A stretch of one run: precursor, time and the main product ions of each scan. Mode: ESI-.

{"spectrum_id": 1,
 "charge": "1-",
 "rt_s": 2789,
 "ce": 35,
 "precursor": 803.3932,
 "m_z": [274.188, 331.083, 355.269, 371.158, 373.329, 488.554, 496.192, 759.340, 785.362],
 "int": [5, 6, 32, 12, 100, 18, 5, 6, 15]}

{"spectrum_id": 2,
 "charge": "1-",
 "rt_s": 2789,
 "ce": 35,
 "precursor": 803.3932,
 "m_z": [275.316, 353.193, 355.093, 356.266, 373.286, 374.409, 488.343, 557.712, 708.165, 786.489],
 "int": [6, 9, 11, 6, 100, 38, 26, 6, 5, 22]}

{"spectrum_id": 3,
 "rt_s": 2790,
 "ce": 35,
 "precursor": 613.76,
 "m_z": [269.059, 337.125, 357.011, 422.387, 493.902, 509.408, 516.196, 568.487, 573.185, 592.639, 595.937, 605.039],
 "int": [81, 13, 73, 25, 43, 23, 37, 63, 40, 14, 100, 28]}

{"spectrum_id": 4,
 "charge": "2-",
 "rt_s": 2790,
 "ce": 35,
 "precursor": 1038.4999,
 "m_z": [765.780, 881.047, 896.104, 911.350, 941.413, 942.391, 951.752, 956.611, 957.348, 961.532, 1006.466, 1008.896, 1014.641, 1018.248, 1021.116, 1021.984, 1023.644, 1227.646, 1422.806, 1514.591, 1532.819, 1534.221],
 "int": [30, 14, 14, 14, 51, 17, 46, 67, 61, 32, 30, 18, 58, 14, 100, 14, 42, 20, 14, 14, 26, 15]}

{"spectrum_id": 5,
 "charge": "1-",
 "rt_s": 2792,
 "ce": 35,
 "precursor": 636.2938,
 "m_z": [330.248, 374.332, 392.333, 618.270],
 "int": [4, 100, 64, 6]}

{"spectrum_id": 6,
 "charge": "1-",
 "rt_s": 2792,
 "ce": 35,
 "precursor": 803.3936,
 "m_z": [274.265, 355.326, 373.333, 488.510, 766.648, 785.092],
 "int": [5, 6, 100, 23, 6, 9]}

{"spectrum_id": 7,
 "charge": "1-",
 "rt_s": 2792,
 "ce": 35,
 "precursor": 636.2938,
 "m_z": [208.183, 209.158, 228.155, 374.316, 375.333, 392.262, 393.302, 471.315, 618.426, 619.128],
 "int": [6, 7, 5, 98, 45, 100, 29, 5, 10, 6]}

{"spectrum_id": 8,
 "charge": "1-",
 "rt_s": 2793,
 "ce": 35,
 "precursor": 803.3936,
 "m_z": [227.154, 261.033, 274.321, 331.264, 350.412, 355.230, 356.353, 373.144, 374.322, 488.041, 496.457, 558.675, 785.668, 786.423],
 "int": [5, 9, 12, 5, 10, 34, 11, 100, 37, 22, 4, 14, 20, 26]}

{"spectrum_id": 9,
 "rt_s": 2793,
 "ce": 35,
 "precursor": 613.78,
 "m_z": [315.030, 322.247, 361.418, 495.486, 496.486, 521.297, 539.928, 567.719, 568.865, 576.187, 596.557],
 "int": [13, 63, 72, 17, 100, 52, 19, 8, 54, 7, 18]}

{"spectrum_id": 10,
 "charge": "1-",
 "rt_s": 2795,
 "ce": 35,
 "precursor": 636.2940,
 "m_z": [227.246, 330.195, 374.302, 375.341, 392.237, 393.267, 472.494, 591.484, 618.422, 619.427],
 "int": [5, 7, 100, 54, 51, 27, 6, 4, 9, 5]}

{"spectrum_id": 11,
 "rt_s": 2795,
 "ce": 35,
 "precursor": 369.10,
 "m_z": [323.202, 351.042],
 "int": [100, 9]}

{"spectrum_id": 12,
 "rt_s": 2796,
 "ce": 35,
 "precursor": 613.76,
 "m_z": [194.926, 381.413, 441.349, 450.764, 471.285, 483.377, 546.463, 568.208, 569.073, 595.569],
 "int": [38, 57, 31, 25, 23, 100, 31, 42, 37, 48]}

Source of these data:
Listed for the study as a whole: food metagenome, blank sample
MS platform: LTQ-FT (Thermo Fisher Scientific)
Sample: food: Liquid milk; organism: food metagenome
Title: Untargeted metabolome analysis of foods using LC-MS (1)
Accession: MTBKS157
